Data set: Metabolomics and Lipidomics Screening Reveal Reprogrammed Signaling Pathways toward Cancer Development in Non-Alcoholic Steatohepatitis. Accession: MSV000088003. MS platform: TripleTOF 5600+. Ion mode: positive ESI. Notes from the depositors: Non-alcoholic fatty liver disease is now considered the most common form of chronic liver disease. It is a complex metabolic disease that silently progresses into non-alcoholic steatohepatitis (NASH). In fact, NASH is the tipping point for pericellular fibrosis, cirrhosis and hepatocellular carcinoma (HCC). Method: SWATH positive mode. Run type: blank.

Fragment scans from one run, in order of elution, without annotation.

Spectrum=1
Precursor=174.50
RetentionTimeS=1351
mass	Relative intensity
57.0708	96
73.0660	107
91.0533	93
102.0919	149
117.0589	85
135.1010	133
149.0247	291
156.0847	79
158.0998	121
158.1559	999
159.0913	84
159.1581	98
163.1273	77
170.1002	134

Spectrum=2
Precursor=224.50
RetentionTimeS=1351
mass	Relative intensity
121.0282	54
133.0993	52
141.0008	54
149.0242	368
191.0009	474
192.0037	76
205.1579	329
206.1609	73
207.0317	999
208.0326	266
209.0242	260
217.1114	83
219.1736	133
220.1816	174

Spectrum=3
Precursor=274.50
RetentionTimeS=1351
mass	Relative intensity
121.0281	41
149.0228	999
150.0265	122
205.0867	68
207.0318	40
248.9876	47
256.3004	63
265.0217	51
270.2791	255
271.2827	61

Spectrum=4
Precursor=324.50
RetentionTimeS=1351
mass	Relative intensity
98.9811	151
112.8941	154
139.1112	153
151.0968	131
185.1168	270
241.1793	252
303.2889	289
304.2930	156
312.3638	999
313.2722	187
313.3662	178
315.2470	279
317.1176	194
319.2786	129

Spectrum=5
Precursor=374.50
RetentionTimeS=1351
mass	Relative intensity
73.0477	239
149.0263	134
250.9716	133
267.0015	999
268.0020	320
268.9966	230
281.0540	187
285.0137	110
355.0717	758
356.0724	430
357.0707	344
358.0724	125
371.1034	290
372.1037	149

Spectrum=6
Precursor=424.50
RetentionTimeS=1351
mass	Relative intensity
89.0612	144
133.0876	146
147.0656	191
149.0230	290
171.1383	477
185.1181	242
195.1228	198
341.0206	812
342.0181	339
343.0185	242
391.3429	999
392.3484	215
408.3608	178
417.3362	215

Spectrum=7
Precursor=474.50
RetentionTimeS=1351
mass	Relative intensity
89.0602	135
133.0861	238
221.1169	165
239.1493	184
283.1758	220
341.0157	305
429.0884	239
435.3689	999
436.3695	289
445.1214	285
446.1248	118
451.3558	139
452.3940	373
453.4073	131

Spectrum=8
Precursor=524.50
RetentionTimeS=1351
mass	Relative intensity
147.0667	201
223.0638	219
281.0518	999
282.0524	359
283.0508	201
355.0707	454
356.0711	154
371.1032	500
372.1015	217
415.0374	248
503.1101	325
517.3482	149
519.1413	295
520.1376	165

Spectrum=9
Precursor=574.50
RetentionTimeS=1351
mass	Relative intensity
223.0662	898
224.0674	254
225.0625	183
267.0021	277
281.0543	416
297.0854	190
355.0717	999
356.0738	522
357.0710	633
358.0717	216
371.1026	888
372.1052	850
373.1028	767
374.1048	200

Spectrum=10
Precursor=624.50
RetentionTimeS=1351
mass	Relative intensity
221.0854	180
281.0511	203
355.0717	714
356.0742	258
357.0692	217
553.2149	164
577.5179	162
605.4290	216
607.4755	292
610.1872	999
611.1848	733
612.1837	569
613.1873	197
621.4203	160

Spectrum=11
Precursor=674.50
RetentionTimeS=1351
mass	Relative intensity
351.0416	222
407.1000	193
425.3246	197
429.0928	177
495.2669	204
523.4708	198
551.3317	189
607.3906	405
609.2710	424
656.5421	237
663.4542	999
664.4604	523
670.5603	292
672.5441	168

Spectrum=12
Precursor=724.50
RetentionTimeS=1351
mass	Relative intensity
701.4139	360
702.5600	368
703.2909	989
704.3025	373
705.4960	999
706.4980	410
707.5118	444
708.4967	225
709.5121	209
712.5995	266
719.5084	577
720.5101	320
721.5081	470
722.5363	277

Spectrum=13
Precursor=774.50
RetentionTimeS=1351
mass	Relative intensity
503.1063	334
743.6273	344
750.4887	322
752.6862	392
753.5071	422
754.5998	470
758.2155	829
759.2218	402
760.2198	432
761.5742	999
762.6003	651
763.5843	426
766.5276	395
772.5923	327

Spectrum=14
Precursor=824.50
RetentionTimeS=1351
mass	Relative intensity
355.0698	867
371.1074	518
445.1247	451
800.6097	925
801.6050	999
802.6149	478
803.6073	649
804.6002	874
805.5938	621
806.5933	561
809.5848	466
811.5931	509
818.5848	750
819.6062	526

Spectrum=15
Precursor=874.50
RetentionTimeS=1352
mass	Relative intensity
355.0739	461
371.1004	316
372.1083	329
373.1054	286
486.5437	269
851.2499	999
852.2534	996
853.2617	460
854.2391	328
861.6345	311
865.6614	415
870.6019	301
871.1794	636
871.7190	379

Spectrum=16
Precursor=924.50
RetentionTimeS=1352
mass	Relative intensity
429.0845	290
902.7985	420
905.6933	551
906.6017	328
907.2601	400
907.6702	275
908.2599	420
911.6313	511
912.7197	402
916.7317	277
919.5934	277
919.7013	440
922.0193	999
922.8737	314

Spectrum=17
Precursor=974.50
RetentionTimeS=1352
mass	Relative intensity
429.0935	502
445.1230	716
860.1906	658
952.6487	692
957.2902	747
958.2834	595
959.7836	695
961.6767	499
963.6469	995
965.5940	753
966.6826	753
968.7513	603
970.3392	903
972.3509	999

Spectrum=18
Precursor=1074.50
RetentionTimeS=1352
mass	Relative intensity
703.2840	348
842.3776	380
1050.7983	425
1052.0118	992
1063.0065	570
1063.8401	428
1065.1118	428
1065.5385	428
1066.7161	431
1067.2654	999
1069.3745	432
1069.5319	429
1069.6613	429
1072.4714	429

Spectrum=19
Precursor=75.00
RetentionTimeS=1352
mass	Relative intensity
52.0325	52
53.0014	167
53.0383	135
55.0541	71
58.0659	53
58.8708	57
59.0486	999
60.0438	456
61.0291	171
67.0524	72
68.0482	49
69.0433	248
70.0639	149
73.0644	53

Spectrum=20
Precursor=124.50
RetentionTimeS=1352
mass	Relative intensity
59.0497	999
60.0456	315
65.0394	661
73.0658	808
77.0388	527
79.0548	340
91.0544	363
93.0576	699
106.0659	375
107.0740	359
108.0815	609
109.0120	365
121.0298	306
122.0963	703

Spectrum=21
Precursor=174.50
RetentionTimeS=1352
mass	Relative intensity
57.0700	101
59.0492	101
73.0651	165
93.0570	103
102.0915	143
135.1025	166
149.0238	300
156.0803	97
158.0999	152
158.1541	999
159.1566	155
163.1253	98
170.0974	113
172.1028	132

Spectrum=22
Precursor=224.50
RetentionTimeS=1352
mass	Relative intensity
141.0023	60
149.0230	389
177.1277	71
191.0015	459
192.0020	109
192.9916	140
205.1575	345
206.1612	80
207.0325	999
207.1660	78
208.0326	249
209.0255	237
219.1756	115
220.1819	125

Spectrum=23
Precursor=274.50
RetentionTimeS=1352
mass	Relative intensity
149.0239	999
150.0269	94
205.0856	56
248.9891	57
256.3012	60
265.0209	47
267.0010	48
270.2812	246
271.2827	56

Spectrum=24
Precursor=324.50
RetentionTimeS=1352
mass	Relative intensity
107.0737	162
139.1119	131
147.0823	151
151.0983	138
185.1201	349
241.1841	285
270.2812	160
303.2954	276
304.2979	166
312.3658	999
313.2744	178
313.3666	209
315.2594	249
317.1188	166

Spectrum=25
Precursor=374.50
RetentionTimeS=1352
mass	Relative intensity
73.0472	332
149.0243	174
250.9698	151
267.0003	999
268.0006	283
268.9973	214
281.0535	167
347.3166	84
355.0712	876
356.0720	517
357.0697	340
358.0697	123
371.1051	319
372.1025	146

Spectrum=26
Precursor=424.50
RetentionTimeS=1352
mass	Relative intensity
133.0851	236
149.0235	282
171.1373	471
185.1157	264
195.1210	210
341.0163	652
342.0159	263
343.0176	221
391.3379	999
392.3427	357
393.3379	137
408.3639	145
417.3325	179
421.3495	169

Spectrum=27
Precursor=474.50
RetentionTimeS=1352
mass	Relative intensity
89.0596	221
133.0853	289
177.1127	155
221.1211	186
239.1484	222
283.1776	248
341.0161	459
429.0881	246
435.3670	999
436.3706	269
445.1194	433
446.1206	200
452.3939	443
453.4014	195

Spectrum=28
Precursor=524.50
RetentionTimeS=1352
mass	Relative intensity
147.0669	189
223.0656	219
281.0530	999
282.0531	278
283.0513	189
355.0727	361
356.0696	170
371.1035	468
372.1043	190
415.0393	216
503.1047	264
505.1079	169
519.1426	268
520.1401	153

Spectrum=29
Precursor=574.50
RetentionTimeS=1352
mass	Relative intensity
223.0659	999
224.0672	253
225.0617	188
267.0015	240
281.0534	358
282.0550	194
297.0853	198
355.0714	863
356.0730	518
357.0707	345
371.1027	672
372.1041	502
373.1018	435
374.1028	187

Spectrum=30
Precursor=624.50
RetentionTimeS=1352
mass	Relative intensity
221.0847	150
355.0729	611
356.0674	218
357.0698	158
577.5192	175
601.4535	163
605.4700	140
607.4710	194
610.1866	999
611.1831	524
611.3707	144
612.1837	465
612.3708	141
613.1905	138
